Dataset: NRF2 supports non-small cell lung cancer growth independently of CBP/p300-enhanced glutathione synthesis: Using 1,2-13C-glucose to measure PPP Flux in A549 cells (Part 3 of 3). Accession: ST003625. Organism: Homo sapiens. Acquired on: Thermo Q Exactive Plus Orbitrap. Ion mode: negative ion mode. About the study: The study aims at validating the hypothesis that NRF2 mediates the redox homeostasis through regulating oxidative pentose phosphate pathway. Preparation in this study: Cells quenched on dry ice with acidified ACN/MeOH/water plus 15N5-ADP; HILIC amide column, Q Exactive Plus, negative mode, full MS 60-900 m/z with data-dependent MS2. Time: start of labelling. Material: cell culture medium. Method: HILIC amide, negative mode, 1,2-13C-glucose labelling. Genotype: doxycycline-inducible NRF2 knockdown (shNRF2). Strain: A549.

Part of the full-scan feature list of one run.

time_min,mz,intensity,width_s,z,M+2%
0.12,124.014,9.3e4,1,-,-
0.13,106.040,6.5e5,1,-,-
0.13,118.004,5.7e5,1,-,-
0.13,61.987,4.6e5,1,-,-
0.13,92.024,4.4e5,2,-,-
0.13,131.035,2.3e5,1,-,-
0.13,134.035,1.3e5,1,-,-
0.14,68.013,1.4e6,1,-,-
0.14,100.003,1.3e6,1,-,-
0.14,98.024,1.2e6,1,-,-
0.14,109.999,1.1e6,1,-,-
0.14,124.998,1.1e6,1,-,-
0.14,84.008,1.1e6,1,-,-
0.14,112.014,1.0e6,1,-,-
0.14,111.019,9.6e5,1,-,-
0.14,88.003,9.3e5,1,-,-
0.14,75.008,8.2e5,1,-,-
0.14,96.008,7.6e5,1,-,-
0.14,86.024,7.3e5,1,-,-
0.14,72.008,6.7e5,1,-,-
0.14,112.003,6.2e5,1,-,-
0.14,108.019,6.0e5,1,-,-
0.14,124.014,5.8e5,1,-,-
0.14,95.024,5.3e5,1,-,-
0.14,109.003,4.6e5,1,-,-
0.14,161.913,4.5e5,2,-,-
0.14,127.014,4.4e5,1,-,-
0.14,87.008,4.3e5,1,-,-
0.14,147.946,4.2e5,1,-,-
0.14,87.019,4.2e5,1,-,-
0.14,109.040,3.8e5,1,-,-
0.14,114.019,3.8e5,1,-,-
0.14,122.035,3.7e5,1,-,-
0.14,110.024,3.7e5,1,-,-
0.14,71.013,3.6e5,1,-,-
0.14,97.003,3.4e5,1,-,-
0.14,137.009,3.1e5,1,-,-
0.14,123.019,3.1e5,1,-,-
0.14,100.998,3.1e5,1,-,-
0.14,126.019,3.1e5,1,-,-
0.14,125.035,3.0e5,1,-,-
0.14,84.019,3.0e5,2,-,-
0.14,99.008,2.8e5,1,-,-
0.14,107.035,2.8e5,1,-,-
0.14,126.030,2.8e5,1,-,-
0.14,127.998,2.7e5,1,-,-
0.14,138.030,2.7e5,1,-,-
0.14,113.035,2.5e5,1,-,-
0.14,111.008,2.1e5,1,-,-
0.14,137.023,2.1e5,2,-,-
0.14,139.014,2.1e5,2,-,-
0.14,102.019,2.0e5,1,-,-
0.14,112.039,1.8e5,4,-,-
0.14,249.844,1.7e5,1,-,-
0.14,138.019,1.6e5,1,-,-
0.14,155.009,1.6e5,1,-,-
0.14,139.998,1.6e5,1,-,-
0.14,121.003,1.5e5,1,-,-
0.14,137.035,1.4e5,1,-,-
0.14,96.019,1.4e5,1,-,-
0.14,151.025,1.4e5,1,-,-
0.14,127.003,1.3e5,1,-,-
0.14,153.030,1.3e5,1,-,-
0.14,128.009,1.3e5,2,-,-
0.14,142.014,1.2e5,1,-,-
0.14,129.030,1.2e5,1,-,-
0.14,163.025,1.2e5,2,-,-
0.14,155.020,1.2e5,1,-,-
0.14,130.014,1.2e5,1,-,-
0.14,154.025,1.2e5,1,-,-
0.14,139.003,1.1e5,1,-,-
0.14,89.940,1.1e5,1,-,-
0.14,154.014,1.1e5,1,-,-
0.14,103.014,1.1e5,2,-,-
0.14,247.844,1.1e5,1,-,-
0.14,150.030,1.0e5,1,-,-
0.14,142.025,1.0e5,2,-,-
0.14,151.014,9.8e4,2,-,-
0.14,140.034,9.0e4,2,-,-
0.14,97.028,9.0e4,2,-,-
0.14,155.993,8.9e4,1,-,-
0.14,121.014,8.0e4,1,-,-
0.14,166.025,7.9e4,2,-,-
0.14,123.901,8.2e5,1,-,-
0.14,119.016,7.5e5,1,-,-
0.14,136.891,4.3e5,2,-,-
0.14,121.028,4.2e5,2,-,-
0.14,146.907,3.4e5,1,-,-
0.14,125.899,3.1e5,1,-,-
0.14,103.002,2.3e5,2,-,-
0.14,101.023,2.1e5,2,-,-
0.14,101.034,1.4e5,2,-,-
0.14,148.906,1.4e5,1,-,-
0.14,213.055,1.4e5,1,-,-
0.14,127.896,1.2e5,1,-,-
0.14,116.034,1.0e5,2,-,-
0.14,129.018,9.0e4,2,-,-
0.14,182.009,8.9e4,1,-,-
0.14,170.020,8.1e4,1,-,-
0.15,140.985,3.2e5,1,-,-
0.15,560.876,3.0e5,2,-,-
0.15,248.847,2.9e5,2,-,-
0.15,249.096,1.6e5,1,-,-
0.15,346.872,3.2e5,2,-,-
0.15,232.975,1.8e5,5,-,-
0.15,132.867,1.7e5,3,-,-
0.15,372.914,8.9e4,1,-,-
0.16,130.991,5.8e5,2,-,-
0.16,169.877,1.9e5,2,-,-
0.16,370.916,1.7e5,1,-,-
0.16,348.870,1.6e5,2,-,-
0.16,562.874,1.5e5,2,-,-
0.16,136.862,8.1e4,3,-,-
0.17,83.024,1.2e6,1,-,-
0.17,91.029,1.2e6,1,-,-
0.17,124.050,7.6e5,1,-,-
0.17,120.056,7.1e5,1,-,-
0.17,111.933,9.5e4,3,-,-
0.17,417.943,8.7e4,3,-,-
0.18,131.035,6.3e5,2,-,-
0.18,249.100,3.1e5,3,-,-
0.18,194.973,1.4e5,3,-,-
0.18,68.013,7.6e5,1,-,-
0.18,97.039,6.9e5,2,-,-
0.18,66.008,4.8e5,1,-,-
0.18,107.024,3.9e5,4,-,-
0.18,177.077,3.0e5,4,-,-
0.18,135.067,2.7e5,1,-,-
0.18,121.040,2.4e5,2,-,-
0.18,248.844,2.3e5,1,-,-
0.18,117.019,2.1e5,1,-,-
0.18,67.029,2.1e5,2,-,-
0.18,174.078,2.1e5,3,-,-
0.18,178.061,2.0e5,2,-,-
0.18,160.062,1.9e5,4,-,-
0.18,188.093,1.4e5,3,-,-
0.18,94.040,1.3e5,3,-,-
0.18,162.078,1.3e5,3,-,-
0.18,192.077,9.8e4,3,-,-
0.18,149.082,9.3e4,3,-,-
0.18,187.073,9.1e4,3,-,-
0.18,146.046,9.0e4,4,-,-
0.18,170.046,8.8e4,4,-,-
0.18,79.029,8.7e4,2,-,-
0.18,203.093,8.7e4,4,-,-
0.18,93.019,8.6e4,2,-,-
0.19,266.116,1.1e5,2,-,-
0.19,122.071,7.9e4,5,-,-
0.20,107.043,8.1e5,3,-,-
0.21,117.927,1.4e6,1,-,-
0.21,107.035,1.2e6,3,-,-
0.21,248.848,3.4e5,2,-,-
0.21,200.057,8.0e4,2,-,-
0.21,93.045,7.9e4,3,-,-
0.21,135.970,8.9e5,1,-,-
0.21,92.024,8.8e5,4,-,-
0.21,163.062,7.6e5,3,-,-
0.21,121.051,7.2e5,4,-,-
0.21,186.078,6.6e5,3,-,-
0.21,136.051,6.4e5,3,-,-
0.21,123.055,6.0e5,4,-,-
0.21,66.008,5.1e5,1,-,-
0.21,122.035,4.9e5,4,-,-
0.21,95.024,4.2e5,4,-,-
0.21,175.062,3.2e5,4,-,-
0.21,108.055,3.1e5,3,-,-
0.21,82.040,2.7e5,2,-,-
0.21,117.019,2.6e5,1,-,-
0.21,158.046,1.7e5,3,-,-
0.21,173.046,1.6e5,4,-,-
0.21,93.008,1.6e5,1,-,-
0.21,93.019,1.5e5,1,-,-
0.21,108.019,1.4e5,3,-,-
0.21,94.003,1.4e5,1,-,-
0.21,65.997,1.4e5,1,-,-
0.21,94.029,1.3e5,8,-,-
0.21,224.093,1.0e5,4,-,-
0.21,135.030,9.7e4,2,-,-
0.21,116.923,9.6e4,2,-,-
0.22,124.050,1.2e6,3,-,-
0.22,131.035,1.1e6,2,-,-
0.22,118.040,1.0e6,3,-,-
0.22,73.028,9.9e5,1,-,-
0.22,105.045,9.8e5,4,-,-
0.22,157.051,9.8e5,3,-,-
0.22,133.051,9.7e5,4,-,-
0.22,171.067,9.0e5,4,-,-
0.22,159.067,8.8e5,3,-,-
0.22,148.051,7.4e5,3,-,-
0.22,147.067,7.0e5,4,-,-
0.22,116.024,6.6e5,2,-,-
0.22,134.035,5.8e5,2,-,-
0.22,150.066,5.3e5,4,-,-
0.22,144.056,5.2e5,4,-,-
0.22,90.009,5.0e5,1,-,-
0.22,134.071,4.7e5,4,-,-
0.22,198.078,4.3e5,4,-,-
0.22,172.062,4.3e5,3,-,-
0.22,138.066,4.2e5,4,-,-
0.22,110.035,4.2e5,4,-,-
